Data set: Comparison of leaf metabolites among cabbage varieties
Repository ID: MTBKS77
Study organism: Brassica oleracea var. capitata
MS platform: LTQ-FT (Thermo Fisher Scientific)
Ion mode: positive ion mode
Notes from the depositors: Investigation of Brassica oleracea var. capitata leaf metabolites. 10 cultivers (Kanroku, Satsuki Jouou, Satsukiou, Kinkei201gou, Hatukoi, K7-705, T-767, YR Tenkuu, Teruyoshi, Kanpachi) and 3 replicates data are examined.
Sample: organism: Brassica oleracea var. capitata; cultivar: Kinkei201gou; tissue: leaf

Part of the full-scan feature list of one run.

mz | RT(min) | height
376.038 | 0.31 | 1.2e5
810.900 | 0.31 | 1.1e5
378.035 | 0.31 | 1.0e5
307.998 | 0.31 | 9.2e4
265.954 | 0.31 | 7.8e4
810.417 | 0.49 | 9.1e5
308.001 | 0.49 | 7.8e5
235.180 | 0.49 | 3.0e5
311.995 | 0.49 | 2.1e5
378.035 | 0.49 | 1.1e5
311.001 | 0.49 | 1.0e5
540.613 | 0.49 | 8.9e4
267.951 | 0.49 | 8.0e4
308.004 | 0.51 | 7.6e4
810.900 | 0.64 | 9.0e4
810.416 | 0.82 | 8.2e5
308.001 | 0.82 | 7.0e5
235.180 | 0.82 | 2.8e5
311.995 | 0.82 | 1.8e5
376.038 | 0.82 | 1.4e5
311.001 | 0.82 | 9.0e4
818.414 | 0.82 | 7.9e4
267.951 | 0.82 | 6.9e4
540.613 | 0.82 | 6.5e4
311.995 | 1.08 | 9.3e4
308.001 | 1.13 | 3.6e5
308.001 | 1.28 | 4.6e5
235.180 | 1.28 | 2.2e5
311.995 | 1.28 | 1.2e5
376.038 | 1.28 | 8.0e4
308.001 | 1.58 | 2.8e5
308.001 | 1.82 | 6.7e5
810.419 | 1.82 | 6.6e5
235.181 | 1.82 | 3.0e5
609.271 | 1.82 | 2.1e5
376.040 | 1.82 | 1.0e5
378.035 | 1.82 | 9.7e4
311.001 | 1.82 | 8.2e4
235.180 | 2.03 | 1.9e5
810.416 | 2.39 | 6.9e5
308.001 | 2.39 | 6.6e5
610.284 | 2.39 | 5.4e5
1101.699 | 2.39 | 3.4e5
235.180 | 2.39 | 2.8e5
609.258 | 2.39 | 2.1e5
311.994 | 2.39 | 2.0e5
810.399 | 2.39 | 1.6e5
810.374 | 2.39 | 1.5e5
307.998 | 2.39 | 1.2e5
376.038 | 2.39 | 1.1e5
309.004 | 2.39 | 9.2e4
307.994 | 2.39 | 9.2e4
311.001 | 2.39 | 8.8e4
818.414 | 2.39 | 7.2e4
540.612 | 2.39 | 6.9e4
311.995 | 2.57 | 1.1e5
378.035 | 2.57 | 8.3e4
308.002 | 2.73 | 2.0e5
308.000 | 2.91 | 5.4e5
311.995 | 2.91 | 1.5e5
810.399 | 2.91 | 1.2e5
307.998 | 2.91 | 1.1e5
609.269 | 2.91 | 9.8e4
307.994 | 2.91 | 8.4e4
609.281 | 2.98 | 2.4e6
810.417 | 2.98 | 1.2e6
308.001 | 2.98 | 1.0e6
235.180 | 2.98 | 3.9e5
1101.699 | 2.98 | 3.2e5
376.039 | 2.98 | 1.6e5
378.035 | 2.98 | 1.4e5
309.004 | 2.98 | 1.3e5
818.415 | 2.98 | 1.3e5
540.613 | 2.98 | 1.2e5
267.951 | 2.98 | 9.5e4
265.954 | 2.98 | 8.8e4
625.276 | 2.98 | 7.0e4
309.003 | 3.30 | 6.4e4
609.281 | 3.32 | 2.9e6
810.417 | 3.32 | 1.5e6
308.001 | 3.32 | 1.2e6
235.180 | 3.32 | 4.7e5
810.399 | 3.32 | 2.1e5
376.038 | 3.32 | 2.1e5
810.375 | 3.32 | 2.0e5
540.612 | 3.32 | 1.7e5
311.001 | 3.32 | 1.6e5
818.415 | 3.32 | 1.5e5
265.954 | 3.32 | 1.1e5
625.276 | 3.32 | 9.3e4
1118.725 | 3.32 | 8.9e4
1217.559 | 3.32 | 8.8e4
1101.700 | 3.35 | 4.1e5
311.995 | 3.35 | 2.9e5
1101.670 | 3.35 | 1.0e5
308.000 | 3.92 | 9.1e5
376.038 | 3.95 | 2.0e5
609.281 | 3.97 | 3.7e6
308.001 | 3.97 | 1.4e6
810.417 | 3.97 | 1.4e6
